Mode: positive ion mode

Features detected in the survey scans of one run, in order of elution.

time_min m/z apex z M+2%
16.49 514.412 4.3e1 - -
16.49 725.614 3.9e1 - -
16.49 434.355 3.7e1 - -
16.50 746.557 1.3e2 - -
16.50 542.424 1.2e2 - -
16.50 424.356 1.1e2 - -
16.50 546.478 1.1e2 - -
16.50 765.503 7.1e1 - -
16.50 699.582 7.0e1 - -
16.51 749.522 1.4e2 1 -
16.51 650.627 8.3e1 - -
16.51 493.431 8.2e1 - -
16.51 649.599 7.8e1 - -
16.51 555.436 7.7e1 - -
16.51 439.370 7.1e1 - -
16.51 393.311 6.1e1 - -
16.51 476.409 6.0e1 - -
16.51 385.288 4.3e1 - -
16.52 705.497 1.3e2 - -
16.52 455.368 9.3e1 - -
16.52 493.422 9.2e1 - -
16.52 512.499 8.2e1 - -
16.52 664.645 7.5e1 - -
16.52 758.582 7.5e1 1 -
16.52 641.537 6.3e1 - -
16.52 554.439 5.7e1 - -
16.52 688.652 5.7e1 - -
16.52 660.481 5.6e1 - -
16.52 692.669 5.5e1 - -
16.52 472.376 4.9e1 - -
16.52 582.577 1.2e2 1 -
16.52 449.361 9.5e1 - -
16.52 714.547 9.4e1 - -
16.52 527.418 8.8e1 - -
16.52 452.396 8.4e1 - -
16.52 526.523 8.1e1 - -
16.52 715.552 7.9e1 - -
16.52 481.434 7.4e1 - -
16.52 436.370 7.1e1 - -
16.52 217.105 6.0e1 - -
16.52 733.567 4.6e1 - -
16.52 596.478 4.6e1 - -
16.52 541.539 4.4e1 - -
16.53 586.478 1.3e2 - -
16.53 630.580 1.1e2 - -
16.53 714.557 1.1e2 - -
16.53 735.438 1.1e2 - -
16.53 516.429 7.2e1 - -
16.53 397.329 6.1e1 - -
16.53 924.244 6.0e1 - -
16.53 502.417 5.6e1 - -
16.53 555.552 4.8e1 - -
16.54 628.535 1.2e2 - -
16.54 577.517 1.1e2 - -
16.54 585.484 8.6e1 - -
16.54 439.377 7.5e1 - -
16.54 291.253 5.3e1 - -
16.54 795.545 5.0e1 - -
16.54 392.295 4.6e1 - -
16.55 661.484 1.2e2 - -
16.55 632.586 1.1e2 - -
16.55 601.500 1.1e2 - -
16.55 598.504 1.0e2 - -
16.55 616.564 1.0e2 - -
16.55 543.437 9.7e1 - -
16.55 380.320 9.3e1 - -
16.55 581.559 9.0e1 - -
16.55 533.463 9.0e1 - -
16.55 475.383 7.4e1 - -
16.55 583.476 7.2e1 - -
16.55 453.324 7.2e1 - -
16.55 367.303 6.7e1 - -
16.55 409.350 4.4e1 - -
16.55 718.702 3.9e1 - -
16.55 102.093 3.9e1 - -
16.56 571.457 1.2e2 - -
16.56 565.526 1.1e2 - -
16.56 499.386 7.2e1 - -
16.56 540.434 5.8e1 - -
16.57 670.557 1.2e2 - -
16.57 554.543 1.2e2 - -
16.57 391.285 1.1e2 - -
16.57 582.485 9.3e1 - -
16.57 507.449 9.2e1 - -
16.57 495.443 8.2e1 - -
16.57 461.374 7.9e1 - -
16.57 437.365 7.6e1 - -
16.57 658.604 7.6e1 - -
16.57 490.407 6.5e1 - -
16.57 677.440 5.5e1 - -
16.57 661.625 5.4e1 - -
16.57 352.300 5.0e1 - -
16.57 184.985 4.6e1 - -
16.57 741.608 4.3e1 - -
16.57 368.302 4.2e1 - -
16.57 597.594 4.0e1 - -
16.57 556.439 1.2e2 - -
16.57 530.433 9.0e1 - -
16.57 619.573 8.8e1 - -
16.57 544.464 7.8e1 - -
